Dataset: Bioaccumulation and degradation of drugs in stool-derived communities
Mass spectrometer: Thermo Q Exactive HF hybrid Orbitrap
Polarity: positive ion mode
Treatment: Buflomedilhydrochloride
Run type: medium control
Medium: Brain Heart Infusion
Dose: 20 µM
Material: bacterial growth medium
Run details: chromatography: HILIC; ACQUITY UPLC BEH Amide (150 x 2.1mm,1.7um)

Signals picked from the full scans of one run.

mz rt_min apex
157.0352 0.61 6.9e8
80.0212 0.61 4.5e7
61.0112 0.61 2.0e7
120.0479 0.61 1.1e7
158.0346 0.61 8.5e6
79.0348 0.64 2.8e7
79.0144 0.64 5.8e6
79.0292 0.64 5.7e6
79.0246 0.64 2.8e7
79.0253 0.64 1.8e7
79.2189 0.64 5.6e6
123.0554 0.65 1.0e8
79.0195 0.65 2.5e7
79.0351 0.66 1.8e7
79.0264 0.66 1.2e7
81.0258 0.66 1.0e7
124.0758 0.66 4.4e6
183.1128 0.66 6.7e6
110.0603 0.67 3.7e7
261.1233 0.67 2.1e7
79.0091 0.67 1.6e7
126.0550 0.68 7.2e6
80.0212 0.69 1.7e7
199.1077 0.69 8.6e6
167.0815 0.70 6.7e6
80.0249 0.70 3.6e7
126.0551 0.70 9.8e6
169.0971 0.70 7.1e6
218.1386 0.70 4.9e6
86.0604 0.71 6.5e6
236.9626 0.71 4.5e6
155.0815 0.72 7.0e6
79.0094 0.72 6.7e6
146.0812 0.73 2.2e7
86.0604 0.74 2.8e7
80.0252 0.74 1.8e7
102.1280 0.74 7.4e6
193.1699 0.75 6.8e6
79.0344 0.76 4.7e6
98.0603 0.77 6.5e6
77.0453 0.78 1.3e7
182.1288 0.78 5.7e6
81.0174 0.78 2.3e7
308.1688 0.78 7.0e6
110.0202 0.78 4.7e6
79.0217 0.79 3.7e8
182.9851 0.79 3.0e7
77.0454 0.79 1.4e7
179.1542 0.79 1.3e7
314.2072 0.79 1.1e7
308.1643 0.79 9.2e6
141.9586 0.79 7.8e6
205.1699 0.79 4.9e6
79.0216 0.80 4.1e8
140.0706 0.82 1.0e7
102.1280 0.82 9.3e6
213.1386 0.82 7.3e6
165.1386 0.82 2.5e7
308.1932 0.82 1.6e7
191.1542 0.83 9.2e6
140.1070 0.84 9.0e6
77.0468 0.84 9.0e6
199.1229 0.84 8.9e6
293.1132 0.84 6.6e6
308.1854 0.85 1.2e9
77.0456 0.85 1.4e7
237.1120 0.86 9.6e6
250.1161 0.86 7.6e6
185.0920 0.86 5.6e6
157.0971 0.87 5.1e6
298.0967 0.88 8.9e7
211.1077 0.88 9.9e6
136.0618 0.88 4.5e6
228.1342 0.88 5.2e7
151.1230 0.90 3.7e7
213.1233 0.90 7.0e6
102.1280 0.91 1.0e7
79.0216 0.92 1.4e8
124.0870 0.92 7.3e6
185.1073 0.93 1.1e7
243.1340 0.93 9.7e6
262.1186 0.93 6.3e6
61.0402 0.94 5.4e6
186.0761 0.96 6.4e6
183.0916 0.96 5.4e6
220.1179 0.98 5.4e7
242.1499 1.00 7.0e7
225.1233 1.00 1.3e7
79.0216 1.01 9.4e7
199.1077 1.01 3.5e7
264.1319 1.01 1.2e7
411.2602 1.03 2.0e7
185.0921 1.03 1.4e7
276.1343 1.03 7.4e6
86.0968 1.03 4.8e6
132.1020 1.04 1.5e7
175.1077 1.04 1.3e7
255.0063 1.05 4.4e6
214.1186 1.05 1.4e7
330.2024 1.05 1.4e7
124.0394 1.06 3.5e7
427.2552 1.07 9.2e6
215.1390 1.07 5.0e6
246.0908 1.08 5.5e6
140.0818 1.09 8.3e6
227.1026 1.10 4.2e7
209.0921 1.10 9.3e6
150.0774 1.11 7.4e6
124.0870 1.12 8.5e6
195.1492 1.12 6.2e6
88.1124 1.12 5.5e6
234.0849 1.13 4.8e6
178.1338 1.14 1.0e7
79.0216 1.14 7.2e7
229.1183 1.14 4.7e6
212.1029 1.15 7.0e7
195.0765 1.15 2.4e7
123.0918 1.16 5.3e6
170.0812 1.16 2.3e7
226.1186 1.16 1.8e7
124.0870 1.16 8.7e6
171.0764 1.16 6.7e6
158.0812 1.16 4.6e6
245.0955 1.17 5.8e7
184.1081 1.17 1.2e7
181.0971 1.20 7.6e6
124.0870 1.20 8.8e6
246.0989 1.20 6.1e6
282.1196 1.20 5.2e6
137.1074 1.21 3.4e7
123.0918 1.21 8.0e6
149.1074 1.22 8.4e6
111.0919 1.22 4.7e6
124.0871 1.23 9.3e6
88.1125 1.23 7.0e6
276.1343 1.24 4.2e7
228.1343 1.24 8.3e6
259.1077 1.24 5.1e6
298.1162 1.24 4.5e6
301.1295 1.27 4.4e6
79.0216 1.28 6.3e7
147.0764 1.29 1.0e7
86.0604 1.30 1.0e7
124.0870 1.32 9.6e6
183.1128 1.32 6.7e6
206.1023 1.33 1.4e7
342.2023 1.34 4.6e6
79.0216 1.36 4.9e7
123.0918 1.38 2.9e7
167.1179 1.38 5.3e6
227.1026 1.40 2.3e7
135.0917 1.41 7.4e6
427.2551 1.41 6.8e6
79.0216 1.42 4.2e7
158.0812 1.42 1.7e7
234.0849 1.42 5.6e6
88.1124 1.42 4.8e6
196.1696 1.44 1.8e7
195.0764 1.44 4.5e6
212.1029 1.45 6.3e7
198.1853 1.47 7.9e6
213.1062 1.47 6.3e6
124.0870 1.47 1.2e7
125.0711 1.47 4.7e6
158.0812 1.48 3.1e7
88.1124 1.48 9.7e6
79.0217 1.54 3.7e7
184.0638 1.54 3.1e7
88.1124 1.54 1.3e7
124.0870 1.55 1.2e7
105.0701 1.55 7.2e6
245.0955 1.56 3.4e7
226.1186 1.56 1.3e7
109.0763 1.60 1.8e7
319.1183 1.60 5.2e6
79.0217 1.63 4.2e7
105.0702 1.63 2.1e7
136.0618 1.64 4.0e8
328.1868 1.64 9.2e6
137.0589 1.64 7.2e6
243.1340 1.64 5.9e7
378.1885 1.64 9.8e6
105.0702 1.65 3.2e7
137.0651 1.65 2.1e7
485.2608 1.65 8.1e6
194.1652 1.65 7.3e6
153.1023 1.65 6.6e6
122.0966 1.66 2.4e7
186.0873 1.67 5.3e6
272.1003 1.68 1.1e7
219.0798 1.69 1.8e7
159.0277 1.69 4.4e6
60.0449 1.69 5.5e6
137.0458 1.70 1.9e8
79.0217 1.70 3.8e7
164.0819 1.71 2.9e7
206.1023 1.71 8.3e6
84.0812 1.71 4.7e6
74.0969 1.71 4.6e6
404.1426 1.71 2.9e7
